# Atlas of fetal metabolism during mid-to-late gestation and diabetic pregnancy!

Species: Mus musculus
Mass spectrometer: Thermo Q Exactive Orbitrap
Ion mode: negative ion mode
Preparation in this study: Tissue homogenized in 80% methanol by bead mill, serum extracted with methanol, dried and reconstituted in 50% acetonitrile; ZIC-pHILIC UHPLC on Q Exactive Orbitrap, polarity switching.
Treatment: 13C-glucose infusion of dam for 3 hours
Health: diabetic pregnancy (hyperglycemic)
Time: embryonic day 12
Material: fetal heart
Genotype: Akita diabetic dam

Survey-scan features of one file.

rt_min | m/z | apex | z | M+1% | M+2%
0.66 | 106.9420 | 1.8e4 | - | - | -
0.66 | 103.9185 | 1.2e4 | - | - | -
0.71 | 182.9783 | 5.0e4 | - | - | -
0.71 | 184.9768 | 1.4e4 | - | - | -
0.71 | 166.0677 | 1.1e4 | - | - | -
0.83 | 184.9719 | 1.2e4 | - | - | -
0.88 | 654.2340 | 1.0e4 | - | - | -
1.00 | 166.0456 | 3.0e4 | - | - | -
1.11 | 291.0312 | 9.4e3 | - | - | -
1.17 | 183.0300 | 5.2e4 | - | - | -
1.17 | 167.0521 | 3.4e4 | - | - | -
1.28 | 184.9665 | 8.5e4 | - | - | -
1.28 | 182.8971 | 6.5e4 | - | - | -
1.43 | 337.3098 | 2.2e5 | - | - | -
1.43 | 637.3035 | 2.2e5 | - | - | -
1.48 | 425.2553 | 2.5e5 | - | - | -
1.48 | 401.1980 | 2.3e5 | - | - | -
1.48 | 265.1948 | 1.9e5 | - | - | -
1.52 | 96.9576 | 2.2e5 | - | - | -
1.52 | 667.2786 | 1.9e5 | - | - | -
1.57 | 341.2688 | 2.2e5 | - | - | -
1.61 | 355.2834 | 2.3e5 | - | - | -
1.66 | 85.0278 | 2.6e5 | - | - | -
1.66 | 251.1274 | 2.6e5 | - | - | -
1.66 | 528.3066 | 2.0e5 | - | - | -
1.66 | 375.3097 | 2.0e5 | - | - | -
1.66 | 528.2689 | 2.0e5 | - | - | -
1.70 | 221.1530 | 2.6e5 | - | - | -
1.70 | 225.1481 | 2.6e5 | - | - | -
1.70 | 210.1484 | 1.7e5 | - | - | -
1.70 | 395.2725 | 1.6e5 | - | - | -
1.70 | 766.5238 | 1.3e5 | - | - | -
1.75 | 283.3874 | 2.0e5 | - | - | -
1.75 | 209.1167 | 1.9e5 | - | - | -
1.75 | 196.1326 | 1.5e5 | - | - | -
1.79 | 322.0762 | 2.2e5 | - | - | -
1.79 | 478.2910 | 1.8e5 | - | - | -
1.79 | 167.1060 | 1.7e5 | - | - | -
1.84 | 239.0909 | 2.5e5 | - | - | -
1.84 | 259.1533 | 1.7e5 | - | - | -
1.84 | 795.5540 | 1.3e5 | - | - | -
1.88 | 156.1013 | 1.9e5 | - | - | -
1.88 | 153.0903 | 1.8e5 | - | - | -
1.88 | 167.0696 | 1.5e5 | - | - | -
1.93 | 197.0803 | 2.6e5 | - | - | -
1.93 | 175.0959 | 2.6e5 | - | - | -
1.93 | 275.1484 | 2.5e5 | - | - | -
1.93 | 301.1195 | 2.5e5 | - | - | -
1.93 | 259.1172 | 2.3e5 | - | - | -
1.93 | 215.0908 | 2.2e5 | - | - | -
1.93 | 194.9870 | 2.0e5 | - | - | -
1.93 | 227.0912 | 2.0e5 | - | - | -
1.93 | 211.0960 | 2.0e5 | - | - | -
1.93 | 317.1588 | 1.9e5 | - | - | -
1.93 | 303.1432 | 1.6e5 | - | - | -
1.98 | 245.1378 | 2.6e5 | - | - | -
1.98 | 201.0753 | 2.5e5 | - | - | -
1.98 | 171.0646 | 2.5e5 | - | - | -
1.98 | 205.1065 | 2.5e5 | - | - | -
1.98 | 213.0754 | 2.2e5 | - | - | -
1.98 | 261.1333 | 2.2e5 | - | - | -
1.98 | 233.1016 | 2.0e5 | - | - | -
1.98 | 127.0383 | 1.8e5 | - | - | -
1.98 | 182.9538 | 1.3e5 | - | - | -
2.02 | 213.9620 | 1.2e5 | - | - | -
2.02 | 182.9879 | 1.2e5 | - | - | -
2.07 | 171.0104 | 2.1e5 | - | - | -
2.12 | 188.0912 | 2.5e5 | - | - | -
2.12 | 871.5847 | 6.8e4 | - | - | -
2.17 | 206.0208 | 2.1e5 | - | - | -
2.17 | 665.2978 | 1.9e5 | 1 | 35 | -
2.17 | 242.0058 | 1.9e5 | - | - | -
2.17 | 103.0748 | 1.2e5 | - | - | -
2.17 | 231.1335 | 8.6e4 | - | - | -
2.17 | 189.0289 | 7.4e4 | - | - | -
2.17 | 92.0199 | 7.0e4 | - | - | -
2.22 | 79.9552 | 7.2e4 | - | - | -
2.27 | 170.0806 | 1.2e5 | - | - | -
2.27 | 301.0464 | 1.2e5 | - | - | -
2.27 | 361.0440 | 1.1e5 | - | - | -
2.27 | 479.3344 | 6.2e4 | - | - | -
2.32 | 118.0391 | 1.8e5 | - | - | -
2.32 | 108.0200 | 1.2e5 | - | - | -
2.32 | 237.0900 | 1.1e5 | - | - | -
2.32 | 171.1122 | 6.7e4 | - | - | -
2.32 | 177.0906 | 6.0e4 | - | - | -
2.37 | 120.0197 | 1.5e5 | - | - | -
2.37 | 221.0804 | 1.5e5 | - | - | -
2.37 | 131.0330 | 8.2e4 | - | - | -
2.42 | 170.9952 | 2.1e5 | - | - | -
2.42 | 241.0813 | 2.0e5 | - | - | -
2.42 | 176.0370 | 1.8e5 | - | - | -
2.42 | 133.0504 | 1.1e5 | - | - | -
2.42 | 217.0701 | 7.2e4 | - | - | -
2.47 | 242.9812 | 1.7e5 | - | - | -
2.47 | 111.0071 | 1.1e5 | - | - | -
2.47 | 206.1380 | 9.7e4 | - | - | -
2.47 | 112.9595 | 8.4e4 | - | - | -
2.47 | 296.0804 | 8.2e4 | - | - | -
2.47 | 173.0437 | 6.0e4 | - | - | -
2.47 | 189.0750 | 6.0e4 | - | - | -
2.53 | 190.0163 | 9.4e4 | - | - | -
2.53 | 156.9947 | 7.8e4 | - | - | -
2.53 | 152.5329 | 6.6e4 | - | - | -
2.58 | 226.1070 | 5.8e4 | - | - | -
2.58 | 248.0782 | 4.7e4 | - | - | -
2.58 | 242.1384 | 3.5e4 | - | - | -
2.63 | 184.9659 | 1.3e5 | - | - | -
2.63 | 122.9657 | 9.8e4 | - | - | -
2.63 | 170.0997 | 6.1e4 | - | - | -
2.63 | 187.1150 | 4.7e4 | - | - | -
2.63 | 188.0333 | 4.5e4 | - | - | -
2.63 | 203.0546 | 4.4e4 | - | - | -
2.63 | 184.9315 | 4.2e4 | - | - | -
2.68 | 138.0543 | 1.7e5 | - | - | -
2.68 | 232.1173 | 6.8e4 | - | - | -
2.68 | 163.0130 | 6.4e4 | - | - | -
2.68 | 111.0436 | 5.7e4 | - | - | -
2.73 | 206.0451 | 1.7e5 | - | - | -
2.73 | 182.9353 | 1.3e5 | - | - | -
2.73 | 151.0494 | 8.5e4 | - | - | -
2.73 | 377.1401 | 8.4e4 | - | - | -
2.73 | 167.0460 | 6.2e4 | - | - | -
2.73 | 166.0126 | 5.8e4 | - | - | -
2.73 | 182.9290 | 5.6e4 | - | - | -
2.73 | 213.0758 | 4.6e4 | - | - | -
2.73 | 215.0545 | 3.8e4 | - | - | -
2.78 | 135.9433 | 1.3e5 | - | - | -
2.78 | 136.0137 | 1.1e5 | - | - | -
2.78 | 147.0646 | 9.4e4 | - | - | -
2.78 | 143.0333 | 9.0e4 | - | - | -
2.78 | 133.0503 | 7.5e4 | - | - | -
2.78 | 161.0803 | 7.3e4 | - | - | -
2.78 | 211.0360 | 7.1e4 | - | - | -
2.78 | 432.1781 | 7.0e4 | - | - | -
2.78 | 119.0233 | 6.6e4 | - | - | -
2.78 | 114.0668 | 6.0e4 | - | - | -
2.78 | 357.0596 | 5.4e4 | - | - | -
2.83 | 171.0645 | 2.0e5 | - | - | -
2.83 | 217.1178 | 9.4e4 | - | - | -
2.83 | 172.0961 | 9.2e4 | - | - | -
2.83 | 99.0070 | 9.0e4 | - | - | -
2.83 | 177.0211 | 8.8e4 | - | - | -
2.83 | 187.0595 | 5.8e4 | - | - | -
2.83 | 187.1070 | 5.8e4 | - | - | -
2.83 | 127.0744 | 5.1e4 | - | - | -
2.83 | 312.0096 | 4.4e4 | - | - | -
2.83 | 113.0338 | 4.2e4 | - | - | -
2.83 | 359.0284 | 4.0e4 | - | - | -
2.83 | 151.0052 | 3.8e4 | - | - | -
2.83 | 201.0862 | 3.7e4 | - | - | -
2.88 | 199.0594 | 2.6e5 | - | - | -
2.88 | 155.0696 | 2.5e5 | - | - | -
2.88 | 154.0618 | 1.5e5 | - | - | -
2.88 | 218.9993 | 1.4e5 | - | - | -
2.88 | 183.0284 | 1.1e5 | - | - | -
2.88 | 162.0292 | 5.5e4 | - | - | -
2.88 | 123.9004 | 5.3e4 | - | - | -
2.88 | 272.0175 | 5.1e4 | - | - | -
2.88 | 97.0641 | 5.0e4 | - | - | -
2.88 | 215.0456 | 4.8e4 | - | - | -
2.88 | 153.0305 | 4.5e4 | - | - | -
2.94 | 119.0699 | 1.6e5 | - | - | -
2.94 | 436.1121 | 6.0e4 | - | - | -
2.94 | 325.1057 | 5.3e4 | - | - | -
2.94 | 213.0106 | 4.0e4 | - | - | -
2.94 | 263.0426 | 2.6e4 | - | - | -
2.94 | 290.0616 | 2.6e4 | - | - | -
2.94 | 267.1441 | 2.5e4 | - | - | -
2.99 | 136.9974 | 1.5e5 | - | - | -
2.99 | 227.0656 | 1.3e5 | - | - | -
2.99 | 191.0906 | 6.0e4 | - | - | -
2.99 | 197.9615 | 5.2e4 | - | - | -
2.99 | 112.0385 | 3.9e4 | - | - | -
2.99 | 153.9799 | 3.5e4 | - | - | -
2.99 | 186.1484 | 3.4e4 | - | - | -
2.99 | 162.0665 | 3.4e4 | - | - | -
2.99 | 160.0962 | 2.9e4 | - | - | -
2.99 | 180.0285 | 2.6e4 | - | - | -
2.99 | 518.2154 | 2.5e4 | - | - | -
2.99 | 397.1707 | 1.8e4 | - | - | -
3.04 | 204.0649 | 1.5e5 | 1 | 18 | -
3.04 | 250.0353 | 1.2e5 | - | - | -
3.04 | 446.1755 | 9.6e4 | 1 | 29 | -
3.04 | 198.0755 | 5.4e4 | - | - | -
3.04 | 136.0385 | 3.7e4 | - | - | -
3.04 | 139.0053 | 2.9e4 | - | - | -
3.04 | 145.0125 | 2.8e4 | - | - | -
3.04 | 171.0282 | 2.0e4 | - | - | -
3.09 | 182.9539 | 1.4e5 | - | - | -
3.09 | 154.0128 | 7.9e4 | - | - | -
3.09 | 220.1058 | 6.4e4 | - | - | -
3.09 | 146.0804 | 4.8e4 | - | - | -
3.09 | 255.0867 | 3.6e4 | - | - | -
3.09 | 168.9978 | 2.9e4 | - | - | -
3.09 | 94.0282 | 1.7e4 | - | - | -
3.09 | 283.0811 | 1.7e4 | - | - | -
3.15 | 207.0646 | 2.0e5 | 1 | 12 | -
3.15 | 114.0542 | 8.1e4 | - | - | -
3.15 | 182.9785 | 5.5e4 | - | - | -
